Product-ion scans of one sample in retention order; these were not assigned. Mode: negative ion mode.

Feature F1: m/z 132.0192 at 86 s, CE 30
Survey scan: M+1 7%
moz = [77.013,91.029]
relInt = [0.961,1.000]

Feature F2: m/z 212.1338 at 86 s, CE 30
moz = [92.049,134.027,136.043,141.000,146.097,148.112,156.012]
relInt = [0.284,0.060,0.241,0.303,0.484,1.000,0.226]

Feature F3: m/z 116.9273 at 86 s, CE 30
moz = [90.008,99.925,116.927]
relInt = [0.045,0.218,1.000]

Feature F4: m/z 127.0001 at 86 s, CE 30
moz = [77.180,103.620]
relInt = [1.000,0.984]

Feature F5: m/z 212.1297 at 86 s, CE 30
moz = [92.049,134.027,136.043,141.000,146.096,148.112,156.011]
relInt = [0.311,0.066,0.183,0.308,0.465,1.000,0.220]

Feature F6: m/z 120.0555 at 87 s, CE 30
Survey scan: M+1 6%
moz = [75.940,81.662,120.055]
relInt = [0.053,0.048,1.000]

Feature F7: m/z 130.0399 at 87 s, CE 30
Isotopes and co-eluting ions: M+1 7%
moz = [79.640,89.013,118.275,130.040]
relInt = [0.090,0.211,0.102,1.000]

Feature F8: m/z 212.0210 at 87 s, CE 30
moz = [92.049,136.043,141.000,146.096,148.112,156.011]
relInt = [0.279,0.247,0.288,0.417,1.000,0.191]

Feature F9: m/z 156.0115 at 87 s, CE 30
moz = [78.972,92.049,129.044,156.012]
relInt = [0.020,0.392,0.021,1.000]

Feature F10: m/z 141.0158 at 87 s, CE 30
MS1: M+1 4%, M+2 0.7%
moz = [94.611,114.505,141.020]
relInt = [0.410,0.451,1.000]

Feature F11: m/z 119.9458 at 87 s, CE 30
moz = [107.025]
relInt = [1.000]

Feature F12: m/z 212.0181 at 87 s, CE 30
moz = [92.049,134.027,136.042,141.000,146.096,148.112,156.011]
relInt = [0.298,0.056,0.220,0.288,0.466,1.000,0.227]

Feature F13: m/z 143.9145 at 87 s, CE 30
moz = [99.925,143.915]
relInt = [1.000,0.063]

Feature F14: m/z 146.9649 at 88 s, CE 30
moz = [139.626]
relInt = [1.000]

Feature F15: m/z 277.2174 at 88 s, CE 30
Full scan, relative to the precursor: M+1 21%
moz = [103.829,127.000,158.218,181.303,215.278,215.303,231.469,277.217]
relInt = [0.018,0.023,0.015,0.015,0.033,0.058,0.017,1.000]

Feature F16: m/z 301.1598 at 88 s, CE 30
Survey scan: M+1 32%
moz = [74.012,81.969,82.995,99.899,202.088,217.073,220.230,286.137,301.160]
relInt = [0.005,0.005,0.006,0.006,0.005,0.007,0.008,0.011,1.000]

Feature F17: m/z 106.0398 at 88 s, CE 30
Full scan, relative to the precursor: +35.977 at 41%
moz = [70.390,75.876,102.403,106.040]
relInt = [0.024,0.021,0.020,1.000]

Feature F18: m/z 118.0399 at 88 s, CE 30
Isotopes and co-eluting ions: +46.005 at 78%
moz = [91.029,100.925,109.997,118.040]
relInt = [0.413,0.377,0.084,1.000]

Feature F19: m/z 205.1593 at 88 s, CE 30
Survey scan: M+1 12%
moz = [115.947,162.894,205.159]
relInt = [0.008,0.012,1.000]

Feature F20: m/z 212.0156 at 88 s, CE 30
moz = [92.049,134.027,136.043,141.000,146.096,148.112,156.011]
relInt = [0.335,0.067,0.222,0.317,0.511,1.000,0.206]

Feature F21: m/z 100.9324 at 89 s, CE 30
moz = [99.925,100.932,101.059]
relInt = [0.652,1.000,0.021]

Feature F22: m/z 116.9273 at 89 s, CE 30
moz = [90.008,99.925,116.927]
relInt = [0.040,0.200,1.000]

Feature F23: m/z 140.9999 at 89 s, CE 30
moz = [82.808,86.744,96.536,114.008,123.466,127.760]
relInt = [0.872,0.912,0.889,0.976,0.827,1.000]

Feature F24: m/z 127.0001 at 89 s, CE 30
moz = [72.786,80.971,124.675]
relInt = [0.882,1.000,0.924]

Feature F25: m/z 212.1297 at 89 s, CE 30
moz = [92.049,134.027,136.043,141.001,146.096,148.112,156.012]
relInt = [0.280,0.070,0.203,0.293,0.416,1.000,0.205]

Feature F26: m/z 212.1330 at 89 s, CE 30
moz = [92.049,134.027,136.043,141.000,146.096,148.112,156.011,212.134]
relInt = [0.284,0.071,0.203,0.268,0.456,1.000,0.242,0.081]

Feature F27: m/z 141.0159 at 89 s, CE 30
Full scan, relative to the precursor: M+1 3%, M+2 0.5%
moz = [80.045,141.019]
relInt = [0.160,1.000]

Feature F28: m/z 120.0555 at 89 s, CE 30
moz = [120.019,120.056]
relInt = [0.067,1.000]

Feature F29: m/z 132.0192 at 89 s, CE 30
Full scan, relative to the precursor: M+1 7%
moz = [77.013,78.003,91.029]
relInt = [1.000,0.251,0.921]

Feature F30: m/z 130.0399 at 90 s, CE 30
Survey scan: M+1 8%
moz = [89.013,126.133,126.925,130.040]
relInt = [0.432,0.079,0.089,1.000]

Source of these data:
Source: Homo sapiens
Instrument: Thermo Q Exactive HF hybrid Orbitrap
Run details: treatment: fatty acid supplementation; genotype: HADHA mutant; method: reversed phase C18, negative mode; time: 6 days; material: iPSC-derived cardiomyocytes; mass range: lowmz
Project: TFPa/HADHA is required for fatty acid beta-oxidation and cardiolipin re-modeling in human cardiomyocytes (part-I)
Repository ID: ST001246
